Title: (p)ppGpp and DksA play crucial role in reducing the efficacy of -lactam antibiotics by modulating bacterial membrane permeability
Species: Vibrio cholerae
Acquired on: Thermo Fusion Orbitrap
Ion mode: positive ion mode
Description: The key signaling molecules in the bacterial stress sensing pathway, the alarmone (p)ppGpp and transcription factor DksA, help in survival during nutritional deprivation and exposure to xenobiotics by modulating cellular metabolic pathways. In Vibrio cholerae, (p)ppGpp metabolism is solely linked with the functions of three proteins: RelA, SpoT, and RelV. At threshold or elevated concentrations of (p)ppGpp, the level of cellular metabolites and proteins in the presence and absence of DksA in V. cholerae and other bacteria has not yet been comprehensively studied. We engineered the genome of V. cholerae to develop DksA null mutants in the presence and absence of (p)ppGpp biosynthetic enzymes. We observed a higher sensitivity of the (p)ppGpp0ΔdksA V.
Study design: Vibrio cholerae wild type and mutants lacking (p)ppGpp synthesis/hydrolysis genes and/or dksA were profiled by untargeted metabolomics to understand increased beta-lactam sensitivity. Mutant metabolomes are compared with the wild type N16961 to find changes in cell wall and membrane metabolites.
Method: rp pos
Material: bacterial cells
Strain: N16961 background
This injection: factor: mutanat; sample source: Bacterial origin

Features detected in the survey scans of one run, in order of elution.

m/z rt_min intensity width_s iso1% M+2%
279.093 9.29 2.4e4 261 - -
121.101 9.29 1.5e4 27 - -
69.070 9.29 1.4e4 289 - -
183.138 9.29 1.2e4 57 - -
137.096 9.29 1.1e4 16 - -
231.100 9.29 1.1e4 20 - -
241.180 9.29 9.3e3 25 - -
162.974 9.29 8.2e3 94 - -
161.096 9.29 7.3e3 20 - -
233.077 9.29 7.2e3 23 - -
149.133 9.29 7.0e3 23 - -
225.185 9.29 5.2e3 62 - -
223.133 9.32 3.2e4 7 - -
217.120 9.32 3.1e4 7 - -
245.115 9.32 2.9e4 12 - -
207.138 9.32 1.0e4 16 - -
199.133 9.32 9.4e3 41 - -
207.063 9.32 8.0e3 37 - -
123.081 9.32 6.9e3 11 - -
482.324 9.35 2.8e4 23 - -
205.122 9.35 1.6e4 14 - -
759.448 9.35 7.5e3 9 - -
289.141 9.38 3.5e4 12 - -
225.149 9.38 3.3e4 23 - -
267.159 9.38 2.4e4 5 - -
177.127 9.38 2.3e4 9 - -
263.165 9.38 8.4e3 11 - -
147.120 9.41 1.3e4 53 - -
467.159 9.41 1.2e4 14 - -
291.194 9.44 3.3e4 9 - -
416.214 9.44 1.7e4 7 - -
434.206 9.44 1.2e4 11 - -
560.367 9.47 2.0e4 7 - -
398.140 9.47 1.9e4 7 - -
590.378 9.47 1.8e4 7 - -
393.189 9.47 1.7e4 14 - -
87.044 9.50 2.0e4 9 - -
257.115 9.53 2.1e4 14 - -
263.056 9.53 1.8e4 12 - -
165.127 9.53 1.8e4 12 - -
409.162 9.53 1.3e4 7 - -
823.483 9.53 1.2e4 34 - -
223.130 9.53 9.5e3 7 - -
203.107 9.53 9.4e3 30 - -
372.319 9.53 9.4e3 87 - -
321.131 9.56 2.8e4 7 - -
175.112 9.56 2.4e4 11 - -
303.289 9.56 1.3e4 14 - -
277.141 9.56 1.1e4 21 - -
501.376 9.56 1.1e4 7 - -
277.072 9.56 1.1e4 9 - -
148.976 9.56 9.2e3 18 - -
325.271 9.59 2.3e4 12 - -
227.201 9.59 2.1e4 66 - -
478.368 9.59 1.7e4 14 - -
193.122 9.59 1.6e4 16 - -
457.350 9.59 1.2e4 12 - -
125.986 9.59 1.0e4 41 - -
221.190 9.59 8.8e3 9 - -
545.403 9.59 8.1e3 11 - -
207.135 9.59 7.6e3 7 - -
121.101 9.59 7.5e3 25 - -
120.981 9.59 6.8e3 9 - -
125.060 9.59 6.7e3 11 - -
271.130 9.62 3.4e4 9 - -
379.282 9.62 2.1e4 16 - -
293.136 9.62 1.7e4 7 - -
227.163 9.62 1.3e4 25 - -
121.017 9.62 1.1e4 245 - -
339.289 9.62 8.7e3 11 - -
392.288 9.62 7.4e3 12 - -
201.127 9.65 3.0e4 7 - -
161.094 9.65 2.6e4 208 - -
141.091 9.65 1.3e4 71 - -
189.127 9.67 1.7e4 20 - -
371.163 9.67 1.5e4 58 - -
239.125 9.67 1.5e4 12 - -
265.179 9.67 1.3e4 18 - -
245.079 9.67 7.5e3 16 - -
173.078 9.67 6.4e3 18 - -
184.058 9.70 2.2e4 41 - -
207.138 9.70 1.7e4 18 - -
194.118 9.70 1.6e4 62 - -
251.162 9.70 1.4e4 20 - -
221.117 9.70 1.3e4 12 - -
806.418 9.70 1.2e4 35 - -
131.961 9.70 1.0e4 39 - -
162.974 9.70 8.9e3 35 - -
113.096 9.70 7.7e3 23 - -
157.084 9.73 3.1e4 69 - -
270.279 9.73 2.7e4 23 - -
328.321 9.73 2.6e4 7 - -
124.039 9.73 1.3e4 50 - -
845.464 9.73 1.2e4 23 - -
343.132 9.73 8.9e3 21 - -
791.480 9.76 1.6e4 53 - -
206.102 9.76 1.3e4 73 - -
435.442 9.76 1.2e4 11 - -
139.148 9.76 8.9e3 23 - -
555.257 9.79 2.2e4 14 - -
515.264 9.79 1.4e4 14 - -
816.447 9.79 1.4e4 41 - -
233.077 9.79 8.6e3 14 - -
305.245 9.79 7.7e3 18 - -
373.379 9.82 2.7e4 14 - -
553.241 9.82 2.5e4 14 - -
187.112 9.82 1.6e4 14 - -
213.125 9.82 1.3e4 7 - -
531.259 9.82 1.2e4 20 - -
800.475 9.82 1.1e4 32 - -
257.136 9.82 1.0e4 80 - -
225.184 9.82 9.8e3 20 - -
735.496 9.85 1.3e4 30 - -
223.206 9.85 1.2e4 30 - -
754.478 9.85 8.0e3 14 - -
253.141 9.88 2.4e4 18 - -
231.159 9.88 1.2e4 16 - -
329.173 9.88 9.5e3 25 - -
183.174 9.88 8.2e3 41 - -
209.190 9.88 8.0e3 11 - -
281.248 9.88 7.1e3 12 - -
759.447 9.91 2.8e4 37 41 -
775.421 9.91 2.6e4 41 - -
367.209 9.91 2.4e4 11 - -
371.363 9.91 1.4e4 7 - -
317.324 9.91 1.4e4 9 - -
283.188 9.91 1.3e4 7 - -
737.985 9.91 1.2e4 30 - -
307.191 9.91 1.2e4 39 - -
737.434 9.91 1.1e4 37 - -
205.195 9.91 9.9e3 32 - -
792.484 9.91 8.4e3 21 - -
255.059 9.94 3.0e4 41 - -
723.508 9.94 2.7e4 52 - -
113.107 9.94 1.7e4 278 - -
297.083 9.94 1.6e4 39 - -
921.174 9.94 1.3e4 11 141 -
256.160 9.94 1.3e4 76 - -
785.464 9.94 1.3e4 41 - -
320.316 9.94 1.2e4 53 - -
735.998 9.94 1.2e4 25 - -
199.094 9.94 1.2e4 43 - -
208.154 9.94 1.1e4 35 - -
598.398 9.94 1.1e4 14 - -
365.106 9.94 1.1e4 39 - -
746.495 9.94 9.4e3 18 - -
105.040 9.94 7.5e3 20 - -
371.327 9.97 3.3e4 7 - -
308.295 9.97 3.0e4 9 - -
209.154 9.97 2.5e4 9 - -
331.188 9.97 2.5e4 9 - -
289.141 9.97 2.3e4 12 - -
335.219 9.97 1.5e4 18 - -
272.295 9.97 1.3e4 7 - -
349.181 9.97 1.2e4 55 - -
341.266 9.97 1.0e4 39 - -
103.978 9.97 7.3e3 27 - -
291.196 10.00 3.0e4 12 - -
376.306 10.00 2.3e4 7 - -
247.170 10.00 1.8e4 18 - -
595.920 10.00 1.3e4 21 - -
628.499 10.00 1.3e4 7 - -
130.159 10.00 1.1e4 50 - -
313.199 10.00 9.6e3 30 - -
304.230 10.00 9.5e3 20 - -
285.185 10.00 9.5e3 12 - -
257.151 10.03 3.4e4 5 - -
501.376 10.03 3.2e4 9 - -
221.117 10.03 2.6e4 11 - -
496.421 10.03 2.4e4 7 - -
540.447 10.03 2.3e4 7 - -
413.266 10.03 1.9e4 64 - -
584.473 10.03 1.8e4 7 - -
589.428 10.03 1.5e4 9 - -
340.357 10.06 2.6e4 21 - -
749.533 10.06 2.3e4 48 - -
573.907 10.06 1.7e4 18 69 -
576.385 10.06 1.2e4 12 - -
776.424 10.06 1.1e4 35 - -
343.188 10.06 1.0e4 12 - -
771.515 10.09 3.3e4 55 - -
678.507 10.09 3.2e4 44 46 -
734.471 10.09 2.9e4 32 51 -
551.894 10.09 2.4e4 16 60 -
694.474 10.09 2.1e4 41 - -
275.201 10.09 2.1e4 41 - -
413.379 10.09 1.8e4 12 - -
312.197 10.09 1.5e4 39 - -
339.251 10.09 1.5e4 9 - -
321.206 10.09 1.3e4 32 - -
722.488 10.09 1.1e4 14 112 -
549.416 10.09 1.0e4 11 - -
453.281 10.09 9.6e3 14 - -
120.020 10.09 9.5e3 18 - -
587.465 10.09 9.4e3 36 - -
237.185 10.12 3.0e4 7 - -
233.154 10.12 2.4e4 9 - -
279.232 10.12 2.2e4 9 - -
269.211 10.12 2.0e4 20 - -
554.371 10.12 1.6e4 14 - -
267.033 10.12 1.3e4 153 - -
547.382 10.12 8.7e3 7 - -
320.292 10.15 3.5e4 9 - -
259.190 10.15 2.3e4 20 - -
684.458 10.15 1.5e4 46 - -
434.361 10.15 1.5e4 11 - -
589.481 10.15 1.4e4 52 - -
259.206 10.15 1.3e4 18 - -
339.289 10.15 1.0e4 14 - -
665.533 10.15 1.0e4 11 - -
519.441 10.15 9.7e3 37 - -
529.881 10.18 2.2e4 18 - -
272.204 10.18 1.4e4 36 - -
527.403 10.18 1.2e4 14 - -
372.728 10.18 1.2e4 25 - -
261.185 10.18 1.2e4 14 - -
392.288 10.18 8.3e3 32 - -
467.277 10.18 8.0e3 9 - -
217.159 10.21 3.5e4 9 - -
352.248 10.21 2.7e4 9 - -
225.185 10.21 1.0e4 34 - -
794.518 10.21 8.3e3 14 - -
181.049 10.24 3.4e4 7 - -
353.184 10.24 3.4e4 7 - -
371.195 10.24 2.5e4 7 - -
454.293 10.24 2.5e4 16 - -
355.146 10.24 2.3e4 7 - -
317.211 10.24 1.5e4 23 - -
750.537 10.24 1.4e4 52 - -
485.287 10.24 1.3e4 29 - -
603.535 10.24 1.3e4 41 - -
552.508 10.24 1.1e4 52 - -
366.373 10.24 8.6e3 7 - -
673.480 10.27 3.3e4 55 44 -
766.560 10.27 2.8e4 21 59 -
507.867 10.27 2.4e4 16 55 -
589.519 10.27 2.2e4 41 - -
510.345 10.27 2.1e4 9 - -
449.387 10.27 2.1e4 11 - -
783.515 10.27 1.6e4 53 - -
778.559 10.27 1.5e4 18 - -
797.530 10.27 1.4e4 41 - -
792.574 10.27 1.2e4 12 - -
257.190 10.27 9.9e3 11 - -
560.471 10.27 9.0e3 21 - -
195.174 10.30 3.3e4 9 - -
495.441 10.30 2.4e4 37 39 -
375.287 10.30 2.0e4 7 - -
90.055 10.30 1.6e4 7 - -
275.237 10.30 1.5e4 20 - -
488.332 10.30 1.4e4 9 - -
761.533 10.30 1.2e4 50 - -
476.301 10.30 1.2e4 12 - -
417.139 10.33 2.7e4 9 - -
539.262 10.33 2.7e4 11 - -
499.269 10.33 2.5e4 11 - -
98.984 10.33 2.3e4 9 - -
408.309 10.33 2.2e4 7 - -
485.854 10.33 2.0e4 14 65 -
289.216 10.33 1.8e4 23 - -
386.733 10.33 1.1e4 32 - -
223.206 10.33 8.1e3 21 - -
586.541 10.36 2.8e4 48 43 -
313.235 10.36 2.3e4 5 - -
401.167 10.36 1.9e4 12 - -
295.225 10.36 1.6e4 9 - -
273.185 10.36 1.3e4 32 - -
565.567 10.36 1.2e4 37 - -
582.509 10.36 1.1e4 30 - -
357.741 10.36 1.1e4 7 - -
273.242 10.36 1.1e4 37 - -
497.280 10.36 9.5e3 9 - -
689.437 10.36 8.8e3 23 - -
617.513 10.36 8.2e3 9 - -
140.953 10.36 6.7e3 21 - -
449.360 10.39 3.2e4 14 - -
465.389 10.39 2.8e4 9 - -
445.314 10.39 2.2e4 7 - -
401.288 10.39 2.2e4 7 - -
357.261 10.39 2.1e4 7 - -
484.385 10.39 2.1e4 11 - -
533.366 10.39 2.1e4 9 - -
440.358 10.39 1.9e4 12 - -
401.410 10.39 1.9e4 20 - -
645.449 10.39 1.6e4 30 - -
732.518 10.39 1.5e4 62 - -
702.469 10.39 1.3e4 16 - -
209.190 10.39 7.6e3 20 - -
537.535 10.42 3.3e4 37 42 -
528.411 10.42 2.3e4 9 - -
489.340 10.42 2.2e4 11 - -
572.437 10.42 2.2e4 9 - -
649.552 10.42 2.2e4 18 40 -
577.393 10.42 1.9e4 7 - -
621.419 10.42 1.8e4 7 - -
616.463 10.42 1.8e4 12 - -
463.841 10.42 1.7e4 12 - -
660.490 10.42 1.5e4 7 - -
652.455 10.42 1.4e4 7 - -
444.405 10.42 1.4e4 20 - -
370.758 10.42 1.4e4 43 63 -
303.196 10.42 1.3e4 53 - -
790.431 10.42 1.2e4 32 - -
305.245 10.42 1.0e4 14 - -
695.355 10.42 9.8e3 11 - -
325.177 10.42 9.5e3 30 - -
120.980 10.42 8.6e3 11 - -
395.241 10.45 3.1e4 12 - -
390.285 10.45 2.3e4 14 - -
282.279 10.45 1.9e4 25 - -
717.468 10.45 1.6e4 21 95 -
723.998 10.45 1.5e4 18 - -
701.492 10.45 1.3e4 23 116 -
584.525 10.45 1.1e4 112 - -
339.290 10.45 1.1e4 9 - -
736.507 10.45 1.0e4 12 - -
724.977 10.45 9.8e3 11 - -
735.474 10.45 9.8e3 9 - -
120.020 10.45 7.2e3 20 - -
709.481 10.48 3.5e4 21 79 -
559.517 10.48 1.4e4 32 - -
277.217 10.48 1.3e4 23 - -
447.347 10.51 3.4e4 18 30 -
253.214 10.51 3.3e4 9 - -
312.363 10.51 3.2e4 9 - -
355.153 10.51 2.6e4 7 - -
517.421 10.51 2.3e4 9 - -
247.227 10.51 1.1e4 14 - -
816.641 10.51 7.8e3 7 - -
457.436 10.53 2.6e4 11 - -
767.687 10.53 2.6e4 7 - -
536.664 10.53 2.0e4 9 - -
749.533 10.53 1.9e4 18 - -
471.416 10.53 1.5e4 7 - -
422.303 10.53 1.5e4 9 - -
298.347 10.53 1.3e4 14 - -
416.374 10.56 3.1e4 7 - -
414.430 10.56 1.6e4 12 - -
708.455 10.56 7.8e3 14 - -
372.347 10.59 3.2e4 5 - -
685.436 10.59 3.0e4 25 51 -
553.390 10.59 2.9e4 12 34 -
580.445 10.59 2.8e4 9 - -
287.201 10.59 2.6e4 12 - -
469.329 10.59 2.1e4 16 - -
319.224 10.59 2.1e4 11 - -
558.463 10.59 1.3e4 7 - -
564.468 10.59 1.2e4 57 - -
425.362 10.59 1.1e4 50 - -
257.190 10.59 1.0e4 18 - -
175.985 10.59 6.6e3 27 - -
575.490 10.62 2.7e4 11 37 -
431.155 10.62 2.2e4 16 - -
696.975 10.62 1.8e4 28 60 -
704.455 10.62 1.8e4 27 67 -
269.211 10.62 1.0e4 28 - -
417.216 10.62 9.9e3 9 - -
447.251 10.65 2.7e4 7 - -
415.183 10.65 2.0e4 14 - -
472.397 10.65 1.6e4 16 77 -
998.650 10.65 1.5e4 14 - -
399.205 10.65 1.1e4 7 - -
700.481 10.65 1.0e4 18 130 -
195.088 10.65 7.7e3 21 - -
253.216 10.68 2.4e4 9 - -
480.309 10.68 7.7e3 12 - -
307.190 10.71 3.2e4 9 - -
329.172 10.71 2.8e4 7 - -
683.967 10.71 2.4e4 20 - -
205.195 10.71 9.5e3 21 - -
687.979 10.74 2.2e4 16 - -
708.972 10.74 1.9e4 21 - -
352.739 10.74 1.8e4 27 - -
764.417 10.74 1.5e4 25 40 -
693.319 10.74 1.4e4 16 - -
669.068 10.74 1.4e4 20 - -
659.961 10.74 1.3e4 21 - -
683.714 10.74 1.3e4 16 - -
788.416 10.74 1.1e4 18 - -
120.980 10.74 6.7e3 9 - -
399.242 10.77 3.2e4 11 - -
443.205 10.77 1.5e4 7 - -
323.219 10.77 1.4e4 20 - -
715.952 10.77 1.0e4 12 - -
707.464 10.80 3.1e4 12 96 -
703.451 10.80 2.9e4 14 73 -
699.474 10.80 1.7e4 12 69 -
675.475 10.80 1.5e4 11 72 -
691.951 10.80 1.4e4 16 - -
688.282 10.80 9.5e3 12 - -
301.216 10.80 8.5e3 21 - -
683.465 10.83 3.0e4 18 - -
323.256 10.83 2.9e4 11 - -
443.267 10.83 2.1e4 7 - -
460.294 10.83 2.1e4 7 - -
352.726 10.83 1.6e4 23 - -
531.351 10.83 1.5e4 9 - -
275.237 10.83 8.3e3 16 - -
359.709 10.86 2.8e4 28 42 -
509.277 10.86 1.6e4 7 - -
